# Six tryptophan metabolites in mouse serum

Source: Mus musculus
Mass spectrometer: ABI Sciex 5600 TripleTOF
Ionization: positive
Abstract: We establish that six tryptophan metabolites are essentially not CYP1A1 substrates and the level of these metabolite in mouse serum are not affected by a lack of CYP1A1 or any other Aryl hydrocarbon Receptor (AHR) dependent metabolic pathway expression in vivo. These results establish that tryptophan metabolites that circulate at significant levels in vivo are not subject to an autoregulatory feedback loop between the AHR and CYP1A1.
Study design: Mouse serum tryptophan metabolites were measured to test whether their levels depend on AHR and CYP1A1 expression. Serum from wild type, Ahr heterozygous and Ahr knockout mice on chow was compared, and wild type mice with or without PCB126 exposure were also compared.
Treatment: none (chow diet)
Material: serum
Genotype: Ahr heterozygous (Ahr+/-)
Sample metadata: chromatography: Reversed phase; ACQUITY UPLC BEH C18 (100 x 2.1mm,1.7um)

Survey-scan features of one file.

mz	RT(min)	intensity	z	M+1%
229.143	8.72	2.5e5	1	26
269.136	8.72	2.2e5	1	16
247.154	8.72	3.0e4	1	10
537.265	8.72	2.5e4	-	-
546.211	8.72	2.3e4	1	45
171.101	8.72	1.1e4	-	-
531.247	8.72	1.1e4	-	-
512.267	8.72	6.3e3	1	30
125.095	8.72	5.6e3	-	-
549.220	8.72	4.9e3	-	-
300.065	8.72	3.8e3	-	-
211.133	8.72	2.9e3	-	-
559.251	8.72	2.6e3	-	-
313.163	8.81	3.3e4	1	14
532.293	8.81	9.4e3	1	33
273.169	8.81	9.1e3	-	-
560.259	8.85	3.0e3	-	-
494.257	8.89	3.4e3	-	-
462.266	8.94	1.6e5	1	28
536.265	8.94	4.6e3	-	-
554.251	8.94	3.9e3	-	-
570.340	8.94	3.0e3	-	-
541.280	8.94	2.7e3	-	-
516.298	8.98	3.8e5	1	32
784.934	8.98	1.6e4	2	71
542.754	8.98	7.5e3	2	87
800.398	8.98	7.1e3	-	-
534.323	8.98	3.7e3	-	-
795.926	8.98	3.5e3	2	122
802.902	8.98	2.9e3	-	-
533.324	9.02	1.0e4	1	35
774.445	9.02	4.3e3	2	66
793.418	9.02	3.9e3	2	49
480.277	9.11	8.3e5	1	51
561.356	9.11	1.7e4	1	43
450.266	9.11	5.5e3	-	-
995.555	9.11	2.9e3	1	61
487.651	9.11	2.7e3	-	-
534.248	9.11	2.6e3	-	-
498.287	9.15	2.6e5	1	33
538.280	9.15	8.6e4	1	32
486.636	9.15	4.9e3	-	-
355.264	9.15	3.3e3	-	-
775.448	9.15	3.3e3	-	-
337.251	9.15	3.2e3	1	29
811.890	9.15	3.1e3	2	57
504.762	9.15	3.0e3	-	-
800.900	9.20	8.0e3	2	67
545.723	9.20	7.8e3	-	-
478.755	9.20	4.4e3	-	-
564.912	9.20	3.6e3	-	-
774.437	9.20	3.1e3	-	-
546.788	9.20	2.9e3	-	-
576.330	9.24	3.6e3	1	55
527.285	9.24	3.3e3	-	-
520.270	9.24	3.0e3	-	-
607.440	9.24	2.6e3	-	-
792.915	9.28	3.3e3	-	-
534.325	9.28	3.2e3	1	56
502.286	9.28	2.5e3	-	-
556.330	9.33	5.1e3	1	40
773.944	9.33	4.9e3	-	-
549.305	9.33	2.7e3	-	-
940.580	9.37	7.5e3	-	-
389.268	9.37	5.2e3	-	-
371.258	9.37	3.3e3	-	-
514.283	9.45	4.1e5	1	43
559.340	9.45	1.3e4	1	32
772.426	9.45	4.8e3	2	104
798.384	9.45	4.1e3	2	104
533.253	9.45	3.1e3	2	81
273.171	9.45	2.5e3	-	-
496.272	9.50	3.4e5	1	32
478.262	9.50	6.7e4	1	24
460.251	9.50	1.3e4	1	40
483.285	9.50	3.7e3	-	-
581.929	9.50	3.1e3	-	-
542.246	9.50	3.0e3	-	-
536.265	9.54	9.3e4	1	34
562.765	9.54	4.2e3	-	-
792.902	9.54	4.0e3	-	-
531.308	9.58	1.7e4	-	-
517.293	9.58	1.5e4	-	-
781.912	9.58	8.5e3	2	74
771.422	9.58	7.1e3	-	-
540.739	9.58	4.6e3	2	80
797.376	9.58	2.7e3	2	116
793.906	9.63	4.5e3	2	62
407.280	9.63	3.8e3	-	-
520.867	9.63	3.4e3	-	-
790.897	9.63	3.1e3	-	-
800.889	9.63	2.9e3	2	61
502.735	9.63	2.9e3	-	-
808.866	9.63	2.8e3	2	83
283.152	9.67	4.4e4	1	16
243.159	9.67	2.3e4	-	-
979.589	9.67	4.2e3	-	-
981.607	9.67	3.7e3	-	-
306.227	9.67	2.6e3	-	-
608.218	9.67	2.5e3	-	-
549.305	9.71	4.0e3	1	33
607.306	9.71	3.3e3	1	34
567.316	9.71	2.7e3	-	-
287.185	9.80	3.3e4	1	16
500.302	9.80	1.1e4	1	37
613.334	9.80	4.6e3	1	43
631.345	9.80	3.5e3	-	-
464.282	9.84	3.8e4	1	31
482.290	9.84	1.4e4	1	30
522.286	9.84	7.7e3	1	33
999.602	9.84	3.0e3	-	-
817.372	9.89	1.2e4	1	52
558.247	9.89	5.3e3	-	-
382.174	9.89	3.6e3	-	-
327.178	9.93	4.4e4	1	17
407.279	9.93	6.7e3	-	-
350.254	9.93	6.6e3	-	-
605.294	9.93	3.8e3	1	32
430.295	9.97	1.3e4	1	29
466.316	9.97	1.3e4	1	29
488.297	9.97	4.3e3	-	-
449.309	9.97	3.0e3	-	-
565.299	9.97	2.8e3	-	-
373.274	10.02	5.5e4	-	-
593.329	10.02	5.4e4	1	33
355.263	10.02	2.1e4	1	28
391.285	10.02	9.8e3	1	24
671.340	10.06	7.8e3	1	32
213.109	10.06	5.0e3	-	-
607.309	10.10	4.4e3	-	-
446.290	10.19	1.4e4	-	-
486.282	10.19	1.2e4	-	-
359.258	10.19	6.9e3	-	-
445.256	10.23	3.5e3	-	-
383.167	10.23	2.7e3	-	-
246.242	10.28	2.6e3	-	-
972.141	10.32	2.7e3	-	-
226.180	10.36	3.8e3	-	-
478.261	10.40	1.7e4	1	30
999.598	10.40	1.4e4	-	-
522.285	10.40	1.1e4	1	28
460.251	10.40	8.0e3	1	34
464.280	10.45	2.0e5	1	24
520.269	10.45	4.0e3	-	-
484.286	10.45	2.9e3	-	-
480.277	10.49	4.9e5	1	31
463.270	10.49	4.2e5	-	-
355.263	10.49	2.5e4	1	25
373.274	10.49	2.1e4	-	-
924.584	10.49	6.5e3	1	64
545.724	10.49	5.5e3	-	-
526.514	10.49	5.3e3	-	-
391.285	10.49	4.9e3	-	-
337.253	10.49	4.7e3	-	-
468.507	10.49	3.2e3	-	-
478.754	10.49	2.7e3	-	-
527.579	10.49	2.6e3	-	-
537.355	10.53	8.6e3	-	-
407.280	10.53	4.5e3	-	-
498.288	10.58	3.8e5	1	43
516.298	10.58	3.5e5	1	35
784.934	10.58	6.5e3	2	94
800.902	10.58	5.0e3	1	62
773.943	10.58	4.4e3	2	118
795.927	10.58	3.2e3	1	53
387.202	10.58	3.2e3	-	-
522.895	10.58	3.1e3	-	-
792.914	10.58	2.5e3	1	60
478.313	10.58	2.5e3	-	-
504.764	10.62	3.5e3	-	-
387.255	10.66	2.6e3	-	-
257.174	10.75	8.3e4	1	16
275.185	10.75	8.1e4	1	15
297.167	10.75	5.4e4	-	-
171.101	10.75	5.0e3	-	-
320.243	10.75	3.5e3	-	-
496.325	10.79	6.4e3	-	-
464.272	10.84	6.4e4	-	-
462.266	10.88	5.4e5	-	-
538.280	10.88	1.0e5	1	34
520.269	10.88	8.0e3	1	24
526.513	10.88	4.1e3	-	-
486.636	10.88	3.8e3	-	-
301.201	10.88	3.0e3	-	-
536.264	10.88	2.9e3	-	-
551.198	10.88	2.7e3	1	45
527.579	10.88	2.6e3	-	-
357.278	10.92	1.6e4	-	-
561.355	10.92	1.0e4	1	32
940.581	10.92	3.1e3	-	-
441.210	10.97	4.5e3	-	-
401.218	10.97	3.6e3	-	-
796.428	11.01	4.2e3	-	-
542.754	11.01	4.0e3	2	97
793.419	11.01	2.5e3	-	-
533.324	11.05	2.5e4	1	27
373.274	11.10	2.8e5	1	27
355.263	11.10	1.2e5	1	29
391.284	11.10	3.8e4	1	30
431.276	11.10	1.8e4	1	31
337.252	11.10	7.4e3	1	29
407.279	11.10	4.6e3	-	-
564.910	11.10	4.0e3	-	-
431.217	11.10	3.5e3	-	-
554.248	11.10	3.2e3	-	-
584.073	11.10	2.8e3	-	-
541.283	11.10	2.5e3	-	-
510.341	11.14	5.4e3	-	-
397.182	11.18	5.2e3	1	25
466.315	11.22	1.2e5	1	29
981.607	11.22	6.7e4	1	64
430.294	11.22	3.3e4	-	-
448.304	11.22	3.0e4	1	33
412.284	11.22	2.1e4	-	-
488.297	11.22	1.4e4	1	36
511.373	11.22	6.4e3	-	-
373.273	11.27	1.9e5	1	39
817.580	11.27	2.5e4	-	-
924.585	11.27	1.4e4	1	54
946.562	11.27	3.3e3	-	-
465.282	11.31	5.3e3	1	32
569.209	11.35	3.7e3	-	-
543.257	11.35	2.5e3	-	-
473.325	11.40	1.5e4	-	-
553.289	11.40	2.9e3	-	-
560.261	11.44	7.4e3	1	28
341.248	11.44	6.3e3	-	-
359.258	11.44	5.7e3	-	-
542.246	11.44	3.1e3	-	-
814.552	11.48	6.1e5	1	59
813.548	11.48	5.9e5	-	-
389.268	11.48	3.2e5	1	39
835.531	11.48	3.1e5	1	52
353.247	11.48	2.5e5	1	28
371.258	11.48	1.4e5	-	-
922.569	11.48	7.3e4	1	52
372.262	11.48	6.4e4	-	-
429.261	11.48	5.0e4	1	32
830.574	11.48	4.0e4	-	-
424.305	11.48	1.8e4	-	-
944.550	11.48	1.6e4	1	59
452.337	11.48	8.3e3	1	32
966.531	11.48	6.1e3	-	-
904.561	11.48	4.4e3	-	-
391.284	11.53	3.1e5	1	29
374.277	11.53	6.4e4	1	12
355.263	11.53	5.8e4	1	27
431.276	11.53	5.5e4	-	-
337.252	11.53	5.4e3	-	-
977.498	11.53	5.2e3	1	81
540.334	11.53	4.2e3	-	-
631.347	11.53	3.3e3	1	47
407.279	11.57	7.2e4	1	24
455.315	11.57	1.4e4	1	32
397.184	11.57	1.2e4	-	-
437.305	11.57	5.1e3	-	-
474.328	11.57	5.0e3	-	-
441.210	11.57	3.8e3	1	26
445.313	11.61	3.8e3	-	-
995.621	11.61	3.2e3	-	-
228.195	11.70	2.8e3	1	19
469.238	11.70	2.7e3	-	-
355.209	11.74	6.7e4	1	18
315.216	11.74	3.8e4	1	24
378.284	11.74	4.4e3	1	22
333.228	11.74	2.8e3	-	-
311.183	11.79	3.9e4	-	-
407.279	11.79	1.8e4	1	29
271.190	11.79	1.5e4	1	17
411.198	11.79	1.4e4	1	19
429.260	11.79	1.2e4	1	28
289.201	11.79	1.2e4	-	-
572.356	11.83	4.5e3	-	-
483.256	12.00	2.8e4	1	25
373.273	12.00	2.0e4	1	22
355.262	12.00	5.2e3	-	-
411.199	12.04	5.0e4	-	-
455.224	12.04	5.9e3	1	18
257.175	12.04	4.4e3	-	-
342.263	12.04	4.1e3	1	25
429.261	12.09	4.5e4	1	27
389.268	12.09	4.0e4	1	24
371.258	12.09	3.8e4	1	25
353.247	12.09	2.0e4	1	26
407.279	12.09	1.6e4	1	25
424.305	12.09	1.1e4	-	-
357.278	12.13	2.8e3	-	-
512.333	12.13	2.8e3	-	-
473.325	12.26	4.7e3	-	-
386.290	12.26	2.7e3	1	22
309.130	12.26	2.6e3	-	-
425.214	12.30	4.4e4	1	21
403.232	12.30	1.2e4	-	-
353.247	12.30	7.7e3	-	-
816.566	12.30	3.3e3	-	-
385.222	12.30	2.8e3	-	-
397.183	12.30	2.6e3	-	-
817.580	12.35	8.2e5	-	-
818.583	12.35	7.0e5	1	39
839.562	12.35	5.2e5	-	-
373.273	12.35	4.0e5	-	-
355.262	12.35	3.2e5	1	40
799.570	12.35	1.9e5	1	55
374.277	12.35	1.8e5	1	12
431.277	12.35	9.7e4	1	24
841.569	12.35	6.6e4	-	-
391.284	12.35	3.5e4	-	-
447.249	12.35	2.6e3	1	29
908.589	12.39	5.0e4	1	53
834.608	12.39	4.4e4	-	-
426.321	12.39	2.2e4	1	39
930.573	12.39	1.5e4	1	69
454.351	12.39	8.9e3	1	31
952.548	12.39	6.8e3	1	70
463.269	12.39	4.9e3	-	-
911.600	12.39	4.8e3	-	-
928.568	12.39	4.6e3	-	-
906.570	12.39	4.4e3	-	-
457.332	12.39	2.7e3	-	-
369.224	12.43	4.6e3	-	-
481.282	12.43	4.2e3	-	-
981.586	12.43	3.0e3	-	-
783.568	12.43	2.9e3	-	-
521.283	12.43	2.6e3	-	-
482.292	12.48	6.3e4	1	33
325.198	12.48	4.0e4	-	-
999.598	12.48	2.8e4	-	-
431.315	12.48	9.9e3	1	41
536.332	12.48	9.5e3	-	-
229.142	12.48	7.7e3	-	-
517.329	12.48	6.2e3	-	-
518.327	12.48	5.0e3	-	-
997.581	12.48	3.4e3	1	62
464.282	12.52	1.7e5	1	29
522.285	12.52	2.8e4	1	42
469.240	12.52	1.5e4	1	26
429.249	12.52	7.5e3	1	26
492.316	12.52	3.5e3	-	-
615.351	12.56	1.0e4	1	36
556.222	12.56	2.5e3	1	41
457.293	12.61	4.3e3	-	-
511.288	12.61	2.5e3	-	-
417.247	12.65	4.5e4	-	-
463.306	12.65	5.9e3	-	-
450.321	12.65	3.7e3	-	-
358.294	12.69	8.6e3	-	-
455.315	12.69	7.9e3	1	34
367.208	12.69	6.8e3	-	-
483.259	12.69	6.7e3	1	22
411.234	12.69	5.0e3	-	-
437.303	12.69	3.1e3	-	-
370.295	12.74	1.9e4	1	22
394.294	12.74	5.2e3	1	28
311.184	12.74	3.3e3	-	-
417.335	12.74	3.3e3	1	39
375.212	12.74	3.1e3	-	-
671.338	12.74	2.5e3	-	-
560.334	12.78	1.5e4	1	30
584.333	12.78	1.2e4	1	30
522.376	12.78	6.5e3	-	-
629.331	12.78	5.8e3	1	43
415.212	12.78	5.5e3	-	-
544.266	12.78	4.7e3	-	-
633.355	12.78	4.2e3	-	-
487.305	12.78	3.6e3	-	-
243.159	12.78	3.1e3	-	-
615.352	12.82	1.6e4	1	45
431.314	12.82	6.4e3	-	-
655.343	12.82	5.1e3	-	-
414.318	12.82	4.9e3	-	-
489.316	12.82	3.7e3	-	-
597.339	12.82	2.6e3	1	32
500.303	12.86	1.4e5	1	37
999.598	12.86	2.4e4	-	-
497.291	12.91	8.7e3	-	-
339.214	12.91	6.3e3	1	18
317.231	12.91	3.7e3	-	-
397.312	12.91	3.3e3	-	-
597.248	12.95	4.5e3	-	-
562.348	12.95	3.9e3	1	40
555.295	12.95	3.7e3	1	35
465.245	12.95	2.6e3	-	-
634.314	12.99	6.5e3	1	35
479.282	12.99	5.0e3	-	-
372.311	13.04	3.0e4	-	-
653.329	13.04	5.0e3	1	37
425.251	13.04	4.5e3	1	34
415.211	13.08	1.4e5	1	30
437.193	13.08	7.0e4	-	-
460.269	13.08	3.6e4	1	32
438.197	13.08	3.4e4	1	8
613.336	13.08	2.4e4	1	37
433.241	13.08	5.4e3	-	-
399.328	13.12	9.1e3	1	10
195.101	13.12	3.0e3	-	-
462.305	13.17	2.9e4	-	-
511.286	13.21	1.0e4	1	25
471.304	13.21	7.1e3	-	-
448.341	13.25	2.1e4	-	-
369.351	13.25	9.1e3	1	31
